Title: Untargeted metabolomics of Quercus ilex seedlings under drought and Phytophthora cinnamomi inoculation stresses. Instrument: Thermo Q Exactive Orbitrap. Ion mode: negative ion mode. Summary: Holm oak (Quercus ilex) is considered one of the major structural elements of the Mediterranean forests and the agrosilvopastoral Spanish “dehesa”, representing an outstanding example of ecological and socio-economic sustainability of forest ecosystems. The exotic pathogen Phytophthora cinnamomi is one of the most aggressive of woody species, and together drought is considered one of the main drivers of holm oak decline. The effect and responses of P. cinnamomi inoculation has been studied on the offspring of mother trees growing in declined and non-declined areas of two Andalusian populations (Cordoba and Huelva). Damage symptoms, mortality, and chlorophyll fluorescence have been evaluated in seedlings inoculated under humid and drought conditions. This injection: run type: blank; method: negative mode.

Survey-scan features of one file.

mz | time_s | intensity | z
158.991 | 772 | 1.6e5 | -
113.555 | 772 | 1.0e6 | -
730.788 | 772 | 2.7e5 | -
248.973 | 772 | 2.3e5 | -
180.981 | 772 | 1.6e5 | -
616.845 | 772 | 1.1e6 | -
804.791 | 772 | 1.9e5 | -
234.948 | 772 | 1.7e5 | -
774.809 | 772 | 1.7e5 | -
646.856 | 772 | 1.6e5 | -
232.932 | 773 | 5.5e5 | -
511.855 | 773 | 3.4e5 | -
431.929 | 773 | 1.6e5 | -
233.155 | 773 | 1.6e5 | -
460.893 | 773 | 1.5e5 | -
442.873 | 773 | 9.0e5 | -
382.925 | 773 | 1.7e5 | -
112.982 | 774 | 2.6e6 | -
647.830 | 774 | 3.1e5 | -
684.861 | 774 | 2.0e5 | -
661.833 | 774 | 1.6e5 | -
146.946 | 774 | 3.9e5 | -
112.972 | 774 | 3.7e5 | -
244.897 | 774 | 2.7e5 | -
113.557 | 775 | 8.1e5 | -
113.024 | 775 | 6.0e5 | -
112.419 | 775 | 1.3e6 | -
227.966 | 775 | 5.6e5 | -
503.848 | 775 | 2.2e5 | -
534.857 | 775 | 1.6e5 | -
352.903 | 775 | 1.2e6 | -
84.991 | 775 | 3.6e5 | -
284.916 | 776 | 2.0e6 | -
255.930 | 776 | 3.3e5 | -
1012.735 | 776 | 1.9e5 | -
180.981 | 776 | 1.6e5 | -
474.867 | 776 | 2.1e5 | -
527.446 | 776 | 2.9e6 | 1
652.801 | 776 | 1.5e5 | -
129.976 | 777 | 1.0e6 | -
86.986 | 777 | 7.0e5 | -
248.947 | 777 | 2.1e5 | -
521.862 | 777 | 1.7e5 | -
112.982 | 777 | 2.9e6 | -
113.556 | 777 | 1.3e6 | -
306.898 | 777 | 7.2e5 | -
709.801 | 777 | 2.1e5 | -
317.900 | 777 | 1.6e5 | -
820.757 | 777 | 2.5e5 | -
584.814 | 778 | 1.7e5 | -
644.822 | 778 | 3.0e5 | -
516.826 | 778 | 1.6e5 | -
112.982 | 778 | 2.8e6 | -
204.030 | 778 | 1.4e6 | -
588.847 | 778 | 1.2e6 | -
112.420 | 778 | 1.1e6 | -
248.966 | 778 | 4.9e5 | -
426.856 | 778 | 3.2e5 | -
752.769 | 778 | 2.7e5 | -
174.948 | 778 | 2.7e5 | -
278.937 | 778 | 2.5e5 | -
336.886 | 778 | 2.4e5 | -
504.864 | 778 | 2.1e5 | -
327.031 | 778 | 1.6e5 | -
260.916 | 779 | 1.2e6 | -
662.800 | 779 | 4.7e5 | -
607.819 | 779 | 1.9e5 | -
542.839 | 779 | 7.3e5 | -
262.912 | 779 | 4.9e5 | -
474.853 | 779 | 3.2e5 | -
448.910 | 779 | 2.2e5 | -
476.838 | 779 | 1.6e5 | -
520.859 | 779 | 1.8e6 | -
594.813 | 779 | 6.0e5 | -
508.847 | 779 | 3.3e5 | -
641.813 | 779 | 2.2e5 | -
322.213 | 779 | 1.9e5 | -
452.872 | 780 | 2.6e6 | -
808.773 | 780 | 4.5e5 | -
424.911 | 780 | 4.4e5 | -
876.761 | 780 | 4.0e5 | -
368.889 | 780 | 2.6e5 | -
600.779 | 780 | 1.9e5 | -
842.796 | 780 | 2.3e5 | -
573.826 | 780 | 2.1e5 | -
695.826 | 780 | 2.0e5 | -
661.833 | 780 | 1.9e5 | -
190.014 | 780 | 1.8e5 | -
112.419 | 780 | 1.2e6 | -
321.210 | 780 | 9.4e5 | -
458.837 | 780 | 7.7e5 | -
672.798 | 780 | 6.6e5 | -
400.909 | 780 | 3.8e5 | -
112.972 | 780 | 3.1e5 | -
666.841 | 780 | 2.2e5 | -
113.555 | 781 | 1.2e6 | -
526.825 | 781 | 8.3e5 | -
740.786 | 781 | 5.8e5 | -
780.826 | 781 | 5.3e5 | -
746.752 | 781 | 2.1e5 | -
494.845 | 781 | 2.0e5 | -
498.865 | 781 | 1.5e5 | -
104.929 | 781 | 1.5e5 | -
650.818 | 781 | 3.7e5 | -
814.740 | 781 | 1.9e5 | -
536.824 | 781 | 3.2e5 | -
338.887 | 781 | 2.7e5 | -
539.832 | 781 | 2.3e5 | -
712.838 | 782 | 9.2e5 | -
332.922 | 782 | 4.8e5 | -
189.931 | 782 | 3.2e5 | -
146.961 | 782 | 2.4e5 | -
504.843 | 782 | 2.3e5 | -
390.850 | 782 | 9.0e5 | -
312.935 | 782 | 2.7e5 | -
317.900 | 782 | 2.4e5 | -
505.838 | 782 | 2.4e5 | -
644.851 | 782 | 1.5e6 | 1
870.744 | 782 | 2.7e5 | -
678.766 | 782 | 1.8e5 | -
311.934 | 783 | 7.0e5 | -
706.821 | 783 | 5.8e5 | -
270.900 | 783 | 3.2e5 | -
385.887 | 783 | 2.6e5 | -
656.784 | 783 | 3.3e5 | -
938.730 | 783 | 1.9e5 | -
576.863 | 783 | 2.2e6 | 1
514.842 | 783 | 1.3e6 | -
394.891 | 783 | 9.5e5 | -
582.830 | 783 | 8.2e5 | -
604.810 | 783 | 4.5e5 | -
530.866 | 783 | 4.5e5 | -
246.936 | 783 | 4.1e5 | -
598.854 | 783 | 3.0e5 | -
802.756 | 783 | 2.7e5 | -
257.919 | 783 | 2.4e5 | -
570.818 | 783 | 1.9e5 | -
430.877 | 783 | 1.9e5 | -
728.752 | 783 | 1.6e5 | -
508.876 | 784 | 2.8e6 | -
112.982 | 784 | 2.7e6 | -
288.936 | 784 | 6.2e5 | -
666.781 | 784 | 4.6e5 | -
774.809 | 784 | 3.8e5 | -
734.768 | 784 | 3.5e5 | -
325.166 | 784 | 2.8e5 | -
700.804 | 784 | 2.2e5 | -
362.890 | 784 | 2.0e5 | -
728.812 | 784 | 2.0e5 | -
768.792 | 784 | 1.7e5 | -
178.949 | 784 | 1.1e6 | -
362.902 | 784 | 9.2e5 | -
146.923 | 784 | 7.8e5 | -
462.879 | 784 | 5.7e5 | -
356.924 | 784 | 5.0e5 | -
332.174 | 784 | 4.9e5 | 2
176.909 | 784 | 2.5e5 | -
724.770 | 784 | 2.1e5 | -
688.772 | 784 | 1.8e5 | -
102.949 | 784 | 1.7e5 | -
160.976 | 784 | 3.4e6 | -
378.867 | 784 | 1.6e6 | -
638.834 | 784 | 8.8e5 | -
570.846 | 784 | 8.7e5 | -
502.859 | 784 | 8.3e5 | -
176.960 | 784 | 6.7e5 | -
644.800 | 784 | 3.3e5 | -
308.907 | 784 | 3.2e5 | -
314.924 | 784 | 2.5e5 | -
512.868 | 784 | 1.9e5 | -
518.833 | 784 | 1.9e5 | -
554.869 | 784 | 1.6e5 | -
471.845 | 784 | 1.6e5 | -
231.931 | 784 | 3.3e5 | -
424.873 | 784 | 3.3e5 | -
509.879 | 784 | 3.2e5 | -
133.018 | 784 | 3.1e5 | -
136.863 | 784 | 3.0e5 | -
660.825 | 784 | 2.9e5 | -
453.875 | 784 | 2.3e5 | -
654.808 | 784 | 1.6e5 | -
243.947 | 785 | 9.1e5 | -
146.997 | 785 | 8.2e5 | -
576.813 | 785 | 4.4e5 | -
194.924 | 785 | 4.2e5 | -
207.968 | 785 | 4.0e5 | -
508.825 | 785 | 3.9e5 | -
174.948 | 785 | 3.7e5 | -
102.933 | 785 | 3.5e5 | -
598.795 | 785 | 2.4e5 | -
316.905 | 785 | 1.9e5 | -
796.740 | 785 | 1.8e5 | -
444.881 | 785 | 1.7e5 | -
176.952 | 785 | 4.5e5 | -
588.796 | 785 | 4.3e5 | -
592.837 | 785 | 3.9e5 | -
373.905 | 785 | 2.7e5 | -
334.869 | 785 | 2.6e5 | -
173.909 | 785 | 1.8e5 | -
446.855 | 785 | 1.7e6 | -
406.880 | 785 | 9.2e5 | -
400.859 | 785 | 4.4e5 | -
174.964 | 785 | 3.8e5 | -
244.948 | 785 | 3.3e5 | -
230.934 | 785 | 1.6e5 | -
404.882 | 786 | 1.4e6 | -
132.868 | 786 | 1.1e6 | -
434.872 | 786 | 5.4e5 | -
456.862 | 786 | 5.0e5 | -
130.966 | 786 | 4.7e5 | -
524.849 | 786 | 4.3e5 | -
536.836 | 786 | 2.1e5 | -
600.779 | 786 | 2.0e5 | -
632.817 | 786 | 1.9e5 | -
376.894 | 786 | 1.9e5 | -
158.991 | 786 | 1.7e5 | -
143.952 | 786 | 1.5e5 | -
170.910 | 786 | 1.8e5 | -
452.820 | 786 | 5.5e5 | -
145.931 | 786 | 3.3e5 | -
337.896 | 786 | 2.2e5 | -
690.748 | 786 | 2.0e5 | -
402.885 | 787 | 2.5e6 | 1
128.959 | 787 | 6.5e5 | -
470.872 | 787 | 6.1e5 | -
468.849 | 787 | 4.3e5 | -
472.869 | 787 | 3.4e5 | -
174.908 | 787 | 1.9e5 | -
412.846 | 787 | 1.6e5 | -
294.915 | 787 | 2.4e6 | -
175.959 | 787 | 2.0e6 | -
396.867 | 787 | 1.2e6 | -
129.936 | 787 | 7.1e5 | -
326.904 | 787 | 6.9e5 | -
192.890 | 787 | 6.3e5 | -
332.869 | 787 | 3.7e5 | -
174.950 | 787 | 3.7e5 | -
405.883 | 787 | 3.5e5 | -
474.867 | 787 | 3.0e5 | -
211.918 | 787 | 2.6e5 | -
394.853 | 787 | 2.4e5 | -
194.886 | 787 | 2.1e5 | -
514.790 | 787 | 2.0e5 | -
174.926 | 787 | 1.8e5 | -
147.030 | 787 | 1.8e5 | -
71.014 | 787 | 1.7e5 | -
336.895 | 787 | 9.6e5 | -
113.555 | 787 | 6.3e5 | -
258.916 | 787 | 5.7e5 | -
398.866 | 787 | 4.7e5 | -
392.856 | 787 | 3.3e5 | -
212.882 | 787 | 2.8e5 | -
387.114 | 787 | 2.2e5 | -
115.957 | 787 | 2.1e5 | -
476.838 | 787 | 2.0e5 | -
310.888 | 787 | 1.8e5 | -
586.820 | 787 | 1.8e5 | -
334.897 | 788 | 2.0e6 | -
338.893 | 788 | 6.6e5 | -
134.865 | 788 | 5.9e5 | -
520.808 | 788 | 5.2e5 | -
328.839 | 788 | 3.7e5 | -
388.875 | 788 | 3.6e5 | -
356.885 | 788 | 3.1e5 | -
394.840 | 788 | 2.6e5 | -
474.815 | 788 | 2.5e5 | -
199.926 | 788 | 2.3e5 | -
458.862 | 788 | 2.1e5 | -
650.765 | 788 | 2.0e5 | -
596.810 | 788 | 1.8e5 | -
528.823 | 788 | 1.8e5 | -
493.188 | 788 | 1.8e5 | -
602.827 | 788 | 1.7e5 | -
331.879 | 788 | 1.6e5 | -
200.919 | 788 | 2.2e6 | -
190.928 | 788 | 1.5e6 | -
268.907 | 788 | 1.3e6 | 1
322.863 | 788 | 6.0e5 | -
342.860 | 788 | 4.8e5 | -
320.886 | 788 | 4.0e5 | -
322.805 | 788 | 3.0e5 | -
174.963 | 788 | 2.6e5 | -
534.839 | 788 | 2.5e5 | -
472.818 | 788 | 2.4e5 | -
418.859 | 788 | 2.0e5 | -
256.881 | 788 | 7.7e5 | -
138.869 | 788 | 5.4e5 | -
466.852 | 788 | 4.6e5 | -
100.914 | 788 | 4.0e5 | -
538.808 | 788 | 3.4e5 | -
530.817 | 788 | 2.3e5 | -
406.828 | 788 | 2.1e5 | -
150.897 | 788 | 2.0e5 | -
133.014 | 788 | 1.7e5 | -
196.947 | 788 | 1.6e5 | -
318.810 | 788 | 1.6e5 | -
188.894 | 789 | 1.5e6 | -
190.891 | 789 | 1.3e6 | -
158.928 | 789 | 1.2e6 | -
144.904 | 789 | 1.1e6 | -
146.938 | 789 | 6.7e5 | -
320.807 | 789 | 2.6e5 | -
536.783 | 789 | 1.7e5 | -
179.014 | 789 | 1.4e6 | -
146.901 | 789 | 1.1e6 | -
340.863 | 789 | 9.4e5 | -
258.878 | 789 | 7.2e5 | -
330.836 | 789 | 5.2e5 | -
148.900 | 789 | 4.3e5 | -
182.859 | 789 | 4.2e5 | -
102.911 | 789 | 3.5e5 | -
190.978 | 789 | 2.6e5 | -
492.816 | 789 | 1.9e5 | -
204.957 | 789 | 1.8e5 | -
266.910 | 789 | 2.1e6 | -
332.833 | 789 | 4.1e5 | -
344.859 | 789 | 3.2e5 | -
256.992 | 789 | 2.6e5 | -
210.884 | 790 | 4.7e5 | -
210.950 | 790 | 4.3e5 | -
408.850 | 790 | 4.2e5 | -
260.877 | 790 | 3.8e5 | -
157.931 | 790 | 3.7e5 | -
159.947 | 790 | 3.0e5 | -
606.796 | 790 | 1.7e5 | -
324.802 | 790 | 1.6e5 | -
154.933 | 790 | 2.9e6 | -
328.880 | 790 | 1.7e6 | -
202.918 | 790 | 1.5e6 | -
527.446 | 790 | 8.1e5 | 1
114.938 | 790 | 5.2e5 | -
332.876 | 790 | 5.1e5 | -
470.821 | 790 | 4.7e5 | -
260.981 | 790 | 4.4e5 | -
270.971 | 790 | 4.3e5 | -
201.920 | 790 | 3.2e5 | -
380.852 | 790 | 2.9e5 | -
392.835 | 790 | 2.5e5 | -
338.867 | 790 | 2.5e5 | -
488.826 | 790 | 2.5e5 | -
274.960 | 790 | 2.1e5 | -
377.129 | 790 | 1.5e5 | -
136.872 | 790 | 1.7e6 | -
173.926 | 790 | 1.1e6 | -
178.865 | 790 | 9.7e5 | -
184.858 | 790 | 2.7e5 | -
110.943 | 791 | 1.2e6 | -
180.862 | 791 | 1.1e6 | -
274.873 | 791 | 6.4e5 | -
404.830 | 791 | 3.9e5 | -
462.829 | 791 | 2.7e5 | -
540.804 | 791 | 2.7e5 | -
410.848 | 791 | 2.7e5 | -
544.775 | 791 | 2.1e5 | -
156.930 | 791 | 1.8e6 | -
272.876 | 791 | 1.1e6 | -
330.878 | 791 | 7.9e5 | -
164.998 | 791 | 5.3e5 | -
198.959 | 791 | 4.1e5 | -
140.868 | 791 | 3.4e5 | -
582.778 | 791 | 2.1e5 | -
264.934 | 791 | 1.3e6 | -
206.885 | 791 | 9.6e5 | 1
160.899 | 791 | 6.6e5 | -
248.973 | 791 | 4.4e5 | -
324.847 | 791 | 3.9e5 | -
336.843 | 791 | 3.0e5 | -
476.787 | 791 | 2.7e5 | -
338.842 | 791 | 2.4e5 | -
139.004 | 791 | 1.8e5 | -
182.968 | 791 | 1.8e5 | -
208.917 | 791 | 2.7e6 | -
134.875 | 791 | 1.3e6 | -
402.833 | 791 | 6.5e5 | -
304.862 | 791 | 4.8e5 | -
276.872 | 791 | 3.3e5 | -
436.855 | 791 | 2.6e5 | -
249.913 | 791 | 2.2e5 | -
145.923 | 791 | 2.1e5 | -
179.035 | 791 | 2.1e5 | -
353.215 | 791 | 2.0e5 | -
117.919 | 791 | 1.7e5 | -
163.897 | 791 | 1.6e5 | -
101.934 | 792 | 2.2e6 | -
113.557 | 792 | 1.8e6 | -
310.880 | 792 | 1.7e6 | -
240.943 | 792 | 1.3e6 | -
300.881 | 792 | 1.1e6 | -
180.922 | 792 | 9.7e5 | -
318.881 | 792 | 9.0e5 | -
368.868 | 792 | 8.4e5 | -
252.891 | 792 | 7.8e5 | -
339.199 | 792 | 6.3e5 | -
420.839 | 792 | 4.6e5 | -
180.931 | 792 | 4.0e5 | -
430.838 | 792 | 2.5e5 | -
326.844 | 792 | 2.3e5 | -
482.808 | 792 | 2.3e5 | -
293.179 | 792 | 2.1e5 | -
382.848 | 792 | 2.0e5 | -
